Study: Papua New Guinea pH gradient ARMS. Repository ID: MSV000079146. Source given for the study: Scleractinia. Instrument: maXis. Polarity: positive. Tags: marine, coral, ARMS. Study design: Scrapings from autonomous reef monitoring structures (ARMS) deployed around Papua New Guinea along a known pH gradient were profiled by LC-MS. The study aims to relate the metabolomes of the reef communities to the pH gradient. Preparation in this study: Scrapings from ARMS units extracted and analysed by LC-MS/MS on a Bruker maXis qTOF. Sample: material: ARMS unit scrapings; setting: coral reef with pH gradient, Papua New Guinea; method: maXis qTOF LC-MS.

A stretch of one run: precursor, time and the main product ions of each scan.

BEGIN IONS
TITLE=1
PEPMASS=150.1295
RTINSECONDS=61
106.0694 17
107.0719 16
120.0790 32
134.0955 30
135.1015 100
135.1691 5
136.1059 18
END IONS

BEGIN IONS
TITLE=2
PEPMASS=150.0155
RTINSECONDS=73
102.0578 7
104.0031 4
106.0426 8
107.0697 8
110.0055 10
115.9384 10
116.9305 9
128.0125 9
134.0952 12
135.1044 100
136.1053 5
137.1055 6
END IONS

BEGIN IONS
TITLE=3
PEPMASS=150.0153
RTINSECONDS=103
104.0173 6
118.9708 14
120.0805 15
128.0170 10
133.9201 10
134.0957 27
134.9400 9
135.0093 12
135.1030 100
136.1047 26
146.0267 13
END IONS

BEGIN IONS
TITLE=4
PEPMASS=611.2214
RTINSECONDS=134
317.0982 100
318.0913 21
318.1161 16
319.1028 14
359.8430 12
376.0940 17
385.8675 11
453.8490 14
468.0603 10
475.8644 12
496.8696 15
517.8527 16
529.9560 13
586.7560 14
END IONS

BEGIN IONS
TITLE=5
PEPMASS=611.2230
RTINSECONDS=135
315.1343 12
315.1873 12
317.0975 100
318.0904 23
319.1093 11
336.0720 13
387.8090 12
389.1898 11
413.2857 12
443.4118 11
456.8898 11
463.4345 14
464.8366 14
537.7594 16
END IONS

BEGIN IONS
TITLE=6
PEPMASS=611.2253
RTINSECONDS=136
317.0991 100
318.1065 10
319.0856 5
321.3150 8
366.3198 10
389.8690 11
414.8202 9
415.7936 7
433.8498 9
457.3319 8
470.0081 10
483.7326 8
524.8000 13
570.3507 13
END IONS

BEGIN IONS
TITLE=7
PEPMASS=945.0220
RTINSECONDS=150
123.1554 53
552.8260 67
674.7320 88
701.7974 89
751.8307 19
801.9904 100
814.6591 47
835.6970 74
837.6543 82
845.6798 40
928.5366 30
END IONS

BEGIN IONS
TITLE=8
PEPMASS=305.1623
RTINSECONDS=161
128.9442 66
136.9193 48
142.9386 53
155.0335 55
163.0289 57
175.0118 57
184.9296 53
185.1407 54
189.0388 52
189.1264 52
202.8915 71
219.0653 100
227.0128 51
247.0535 53
END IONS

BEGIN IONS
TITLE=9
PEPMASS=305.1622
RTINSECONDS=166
97.9896 34
107.0037 42
136.9167 33
139.0042 27
150.0732 100
197.9718 35
198.9053 41
200.9794 27
203.9386 31
228.8813 30
261.0956 44
263.9008 25
278.9393 27
284.8907 35
END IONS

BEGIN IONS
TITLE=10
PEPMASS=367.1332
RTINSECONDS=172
141.9223 15
163.0249 22
189.0383 25
192.9116 17
207.0511 52
233.0653 100
251.0789 17
252.0844 24
259.0785 25
277.0945 27
282.1471 19
321.1250 19
322.1225 23
347.1626 18
END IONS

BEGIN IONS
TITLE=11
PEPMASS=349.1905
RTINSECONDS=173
139.0728 73
154.9298 69
166.9353 98
194.8987 95
236.9951 98
244.1690 78
252.9131 67
260.9777 87
264.9796 56
278.8474 85
284.8918 100
323.2703 33
END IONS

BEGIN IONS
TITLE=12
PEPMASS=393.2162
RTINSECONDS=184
107.0534 100
112.0226 59
142.9957 61
175.1067 72
185.9866 71
189.0416 71
193.0771 58
207.1002 88
235.7860 76
249.9525 61
251.0707 59
258.9107 59
266.8192 63
307.2002 70
END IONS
